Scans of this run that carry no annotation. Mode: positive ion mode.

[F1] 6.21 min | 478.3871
88.113 / 999, 301.136 / 57, 413.263 / 844, 413.303 / 67, 478.385 / 166

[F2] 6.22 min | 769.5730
184.073 / 322, 413.265 / 33, 579.536 / 64, 580.538 / 608, 717.589 / 999, 752.552 / 53, 753.570 / 76

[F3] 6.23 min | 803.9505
184.072 / 297, 579.536 / 39, 580.536 / 291, 717.589 / 304, 745.480 / 23, 752.546 / 20, 753.572 / 35, 769.558 / 164, 782.566 / 28, 783.572 / 34, 794.569 / 999

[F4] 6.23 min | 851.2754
184.073 / 137, 299.060 / 35, 355.069 / 154, 356.071 / 109, 359.027 / 29, 371.101 / 130, 372.102 / 112, 429.088 / 49, 430.088 / 52, 445.119 / 72, 446.122 / 79, 504.108 / 27, 717.588 / 25, 794.568 / 92, 804.550 / 31, 816.214 / 111, 832.584 / 999

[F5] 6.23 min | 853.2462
299.061 / 120, 300.063 / 62, 355.070 / 357, 356.070 / 305, 357.067 / 70, 359.028 / 108, 360.027 / 79, 371.100 / 248, 372.101 / 246, 373.096 / 114, 374.095 / 66, 429.087 / 98, 430.090 / 127, 445.119 / 109, 446.119 / 150, 447.116 / 52, 504.106 / 52, 816.213 / 133, 818.209 / 116, 832.583 / 699, 851.251 / 999, 853.248 / 965

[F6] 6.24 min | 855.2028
299.061 / 81, 300.061 / 62, 355.069 / 188, 356.070 / 209, 357.066 / 159, 358.069 / 66, 359.029 / 65, 360.029 / 61, 371.100 / 124, 372.100 / 156, 373.097 / 140, 374.096 / 116, 429.090 / 66, 430.090 / 82, 445.123 / 60, 446.118 / 108, 447.117 / 65, 816.212 / 75, 818.209 / 116, 832.586 / 371, 851.250 / 618, 853.246 / 999

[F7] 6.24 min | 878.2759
355.069 / 106, 356.070 / 134, 357.065 / 143, 358.066 / 111, 371.099 / 123, 372.102 / 92, 373.098 / 126, 374.098 / 83, 375.092 / 52, 430.083 / 69, 432.093 / 59, 445.119 / 66, 446.120 / 88, 448.116 / 57, 816.211 / 59, 818.212 / 149, 832.582 / 384, 851.248 / 585, 853.244 / 961, 855.207 / 999, 855.559 / 60, 878.278 / 902

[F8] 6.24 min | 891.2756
59.062 / 254, 355.067 / 48, 356.069 / 35, 357.070 / 42, 361.028 / 28, 371.102 / 53, 372.103 / 50, 373.100 / 42, 374.096 / 41, 429.084 / 34, 446.120 / 29, 794.566 / 32, 816.218 / 32, 818.211 / 119, 832.582 / 235, 833.598 / 34, 851.248 / 360, 853.252 / 448, 855.214 / 530, 855.568 / 104, 878.278 / 697, 891.277 / 999

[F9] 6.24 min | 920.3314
355.071 / 27, 356.070 / 23, 373.094 / 42, 374.093 / 45, 375.088 / 42, 432.085 / 44, 445.125 / 24, 794.551 / 25, 806.584 / 24, 818.200 / 55, 820.208 / 29, 832.586 / 149, 851.252 / 172, 853.245 / 355, 853.599 / 24, 855.231 / 388, 855.570 / 53, 878.281 / 500, 878.557 / 25, 891.277 / 999, 891.677 / 41, 920.336 / 49

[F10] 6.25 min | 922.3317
88.112 / 27, 355.067 / 32, 356.074 / 31, 371.089 / 24, 372.102 / 39, 373.116 / 27, 430.087 / 23, 446.119 / 69, 806.576 / 24, 818.201 / 43, 832.585 / 163, 833.582 / 34, 833.596 / 23, 851.253 / 302, 853.247 / 368, 855.213 / 412, 855.582 / 60, 873.646 / 28, 878.277 / 542, 891.276 / 999, 920.336 / 24, 920.516 / 71

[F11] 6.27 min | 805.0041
184.072 / 209, 185.075 / 22, 580.534 / 66, 581.539 / 54, 582.543 / 139, 621.485 / 54, 622.484 / 36, 625.508 / 24, 745.477 / 43, 746.478 / 37, 766.562 / 144, 771.569 / 999, 782.565 / 33, 783.564 / 30

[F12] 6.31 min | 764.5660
184.073 / 81, 579.534 / 210, 623.503 / 999, 732.553 / 85

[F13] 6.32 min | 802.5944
184.073 / 287, 579.532 / 233, 623.502 / 999, 764.525 / 839, 782.566 / 283, 802.593 / 542

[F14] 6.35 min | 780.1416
184.072 / 466, 185.075 / 31, 575.500 / 28, 579.532 / 31, 580.535 / 43, 581.538 / 183, 597.481 / 113, 721.473 / 103, 758.567 / 356, 759.571 / 392, 760.574 / 196, 770.568 / 999

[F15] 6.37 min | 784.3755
125.000 / 21, 184.073 / 999, 185.076 / 251, 186.077 / 86, 782.058 / 50, 782.566 / 56

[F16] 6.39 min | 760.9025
124.999 / 47, 184.072 / 999, 185.075 / 482, 186.077 / 247, 720.554 / 45, 758.138 / 107

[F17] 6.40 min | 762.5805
184.072 / 232, 185.075 / 99, 186.077 / 91, 187.080 / 18, 762.579 / 999

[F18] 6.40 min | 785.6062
184.073 / 999, 185.076 / 250, 186.077 / 129, 761.575 / 174, 762.579 / 781, 783.067 / 33

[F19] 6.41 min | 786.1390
184.073 / 999, 185.076 / 243, 186.077 / 141, 762.573 / 53, 784.573 / 57

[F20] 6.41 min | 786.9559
184.072 / 999, 185.076 / 261, 186.077 / 146, 187.079 / 22, 784.072 / 29, 784.573 / 29

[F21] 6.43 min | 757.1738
184.072 / 999, 185.076 / 59, 755.602 / 51

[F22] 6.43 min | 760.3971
124.999 / 38, 184.073 / 999, 185.075 / 414, 186.077 / 198, 756.551 / 37, 757.553 / 24, 758.139 / 94, 758.566 / 29

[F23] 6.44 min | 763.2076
124.999 / 27, 184.073 / 724, 185.075 / 250, 186.077 / 118, 760.572 / 999

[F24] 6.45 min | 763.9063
184.072 / 297, 185.076 / 144, 186.076 / 159, 187.080 / 49, 579.529 / 60, 623.501 / 116, 759.573 / 24, 760.572 / 999

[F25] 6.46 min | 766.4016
184.072 / 598, 185.076 / 25, 186.077 / 35, 339.288 / 39, 579.533 / 69, 580.540 / 26, 581.538 / 76, 623.499 / 116, 624.502 / 26, 625.515 / 999, 758.564 / 246, 760.571 / 384, 762.578 / 112, 763.581 / 899, 764.529 / 107

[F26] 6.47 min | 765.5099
184.072 / 123, 327.291 / 21, 579.528 / 161, 580.532 / 709, 623.501 / 90, 624.503 / 999

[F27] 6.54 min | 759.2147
86.097 / 36, 124.999 / 84, 184.072 / 999, 184.850 / 24, 184.863 / 22, 184.960 / 55, 185.075 / 264, 186.014 / 29, 496.337 / 23, 497.340 / 21, 756.134 / 26, 757.139 / 106

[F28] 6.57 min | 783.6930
124.999 / 21, 184.072 / 999, 185.075 / 195, 601.515 / 62, 742.537 / 54, 781.059 / 60

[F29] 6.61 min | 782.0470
184.073 / 999, 746.567 / 401, 780.061 / 27

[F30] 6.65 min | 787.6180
184.073 / 999, 185.076 / 338, 186.077 / 229, 748.525 / 46, 760.573 / 57, 761.577 / 761, 785.071 / 50

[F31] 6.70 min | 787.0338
124.999 / 24, 184.073 / 999, 185.075 / 192, 186.077 / 74, 772.581 / 718, 784.074 / 21, 784.581 / 33

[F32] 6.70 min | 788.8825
184.072 / 270, 185.075 / 91, 186.077 / 57, 729.479 / 40, 772.582 / 37, 786.588 / 999

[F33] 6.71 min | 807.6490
146.981 / 23, 184.073 / 800, 185.076 / 54, 602.520 / 36, 623.498 / 34, 624.501 / 181, 729.480 / 66, 747.490 / 24, 748.494 / 225, 784.583 / 62, 785.585 / 36, 786.589 / 453, 787.591 / 110, 788.594 / 999

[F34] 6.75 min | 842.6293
184.072 / 162, 784.580 / 999, 810.594 / 32, 822.595 / 453, 842.628 / 250

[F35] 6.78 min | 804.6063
184.072 / 190, 185.075 / 25, 385.272 / 62, 390.274 / 26, 774.586 / 999, 784.578 / 33

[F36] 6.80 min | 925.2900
223.062 / 92, 285.008 / 85, 297.081 / 82, 299.060 / 223, 300.060 / 73, 355.069 / 978, 356.069 / 437, 359.027 / 315, 360.027 / 123, 371.100 / 999, 372.100 / 483, 373.080 / 80, 429.087 / 722, 430.087 / 435, 445.118 / 543, 446.118 / 348, 503.105 / 96, 504.105 / 92, 519.137 / 98, 520.137 / 87, 889.228 / 218, 890.230 / 591

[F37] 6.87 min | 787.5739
184.073 / 821, 185.075 / 101, 186.077 / 43, 627.531 / 37, 760.584 / 57, 768.588 / 999

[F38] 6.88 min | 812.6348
184.073 / 999, 185.076 / 196, 186.077 / 68, 651.531 / 85, 792.588 / 794, 809.998 / 42

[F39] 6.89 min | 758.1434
184.073 / 999, 361.273 / 135, 387.287 / 32, 390.276 / 84, 609.521 / 78, 744.587 / 347, 750.541 / 559

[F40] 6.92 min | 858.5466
184.072 / 171, 794.602 / 82, 798.532 / 27, 798.596 / 999, 858.553 / 174

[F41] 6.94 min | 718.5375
184.072 / 160, 577.516 / 999, 718.547 / 920

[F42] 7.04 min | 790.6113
125.000 / 20, 184.072 / 624, 185.075 / 61, 186.076 / 58, 187.080 / 14, 524.368 / 21, 603.529 / 14, 786.596 / 399, 790.608 / 999

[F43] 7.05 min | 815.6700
184.071 / 127, 185.075 / 44, 186.076 / 46, 786.595 / 126, 789.606 / 27, 790.607 / 999, 815.675 / 23

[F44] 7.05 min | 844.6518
184.072 / 243, 786.596 / 999, 789.605 / 25, 790.609 / 826, 815.612 / 265

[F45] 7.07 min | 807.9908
146.980 / 20, 184.072 / 661, 185.076 / 45, 603.530 / 103, 604.535 / 892, 625.513 / 150, 745.602 / 999, 749.504 / 189, 786.597 / 592, 787.599 / 650, 788.603 / 158

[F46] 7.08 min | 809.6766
184.073 / 999, 604.533 / 23, 625.515 / 27, 626.517 / 77, 749.505 / 32, 750.508 / 106, 786.596 / 81, 787.598 / 60, 791.638 / 30, 807.050 / 28

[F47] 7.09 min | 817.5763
184.072 / 224, 626.515 / 50, 750.507 / 61, 786.597 / 27, 808.578 / 27, 809.576 / 153, 809.647 / 999, 810.595 / 161

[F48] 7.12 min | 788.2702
124.999 / 31, 184.073 / 999, 185.076 / 331, 186.077 / 110, 603.532 / 34, 744.562 / 31, 786.078 / 65

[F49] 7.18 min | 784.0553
184.073 / 782, 185.076 / 21, 718.572 / 999

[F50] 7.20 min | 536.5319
163.111 / 31, 165.090 / 169, 177.089 / 25, 191.106 / 27, 205.121 / 32, 219.136 / 22, 252.266 / 20, 253.271 / 40, 264.267 / 191, 265.270 / 326, 266.274 / 168, 283.281 / 47, 284.284 / 23, 411.365 / 21, 429.370 / 999, 518.518 / 59, 536.527 / 818

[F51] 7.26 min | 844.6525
184.072 / 112, 786.598 / 999, 844.643 / 249

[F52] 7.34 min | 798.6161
184.073 / 999, 185.075 / 139, 186.076 / 31, 264.267 / 29, 534.521 / 74, 579.533 / 596, 618.580 / 27, 694.536 / 104, 780.634 / 95, 787.596 / 31, 796.067 / 32

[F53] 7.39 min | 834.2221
184.073 / 713, 299.061 / 34, 355.068 / 128, 359.027 / 27, 371.100 / 188, 429.087 / 55, 445.118 / 82, 651.529 / 33, 775.518 / 51, 812.613 / 999, 834.218 / 541

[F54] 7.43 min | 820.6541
184.073 / 999, 762.598 / 936, 785.649 / 382, 817.987 / 22

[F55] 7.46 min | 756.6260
184.072 / 60, 236.235 / 27, 576.567 / 50, 579.531 / 999, 615.557 / 78, 720.549 / 281, 738.619 / 105

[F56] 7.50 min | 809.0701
184.072 / 181, 772.616 / 999

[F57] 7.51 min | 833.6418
184.072 / 24, 355.068 / 19, 371.100 / 17, 429.088 / 6, 445.119 / 7, 625.568 / 9, 628.599 / 11, 650.581 / 106, 749.562 / 11, 750.517 / 7, 762.594 / 6, 772.616 / 264, 774.574 / 177, 784.586 / 6, 788.613 / 12, 790.651 / 21, 807.630 / 7, 808.616 / 85, 809.584 / 96, 812.610 / 12, 833.647 / 999

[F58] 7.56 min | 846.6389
184.072 / 215, 788.612 / 999, 838.629 / 472, 846.642 / 582

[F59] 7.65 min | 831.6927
184.072 / 263, 624.565 / 39, 748.557 / 71, 773.638 / 119, 807.628 / 359, 831.690 / 999

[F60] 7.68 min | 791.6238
184.072 / 145, 185.075 / 48, 186.077 / 34, 439.202 / 45, 495.263 / 207, 551.325 / 232, 607.388 / 253, 663.451 / 576, 680.474 / 39, 791.623 / 999

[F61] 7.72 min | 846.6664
184.072 / 194, 788.612 / 507, 799.663 / 71, 838.627 / 999

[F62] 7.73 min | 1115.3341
59.062 / 23, 299.060 / 40, 355.069 / 141, 359.025 / 39, 371.099 / 130, 429.086 / 90, 445.116 / 89, 503.108 / 46, 519.138 / 20, 788.611 / 22, 1037.261 / 105, 1072.302 / 999, 1115.327 / 300

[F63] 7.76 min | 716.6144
161.131 / 26, 243.209 / 23, 307.189 / 65, 325.197 / 55, 337.271 / 169, 339.287 / 172, 369.350 / 968, 370.353 / 30, 553.328 / 21, 601.514 / 999, 609.399 / 27, 619.526 / 124, 636.551 / 344, 665.458 / 37, 675.525 / 38, 693.540 / 29, 710.511 / 59, 710.565 / 187, 716.612 / 122

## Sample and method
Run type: pooled QC
Study: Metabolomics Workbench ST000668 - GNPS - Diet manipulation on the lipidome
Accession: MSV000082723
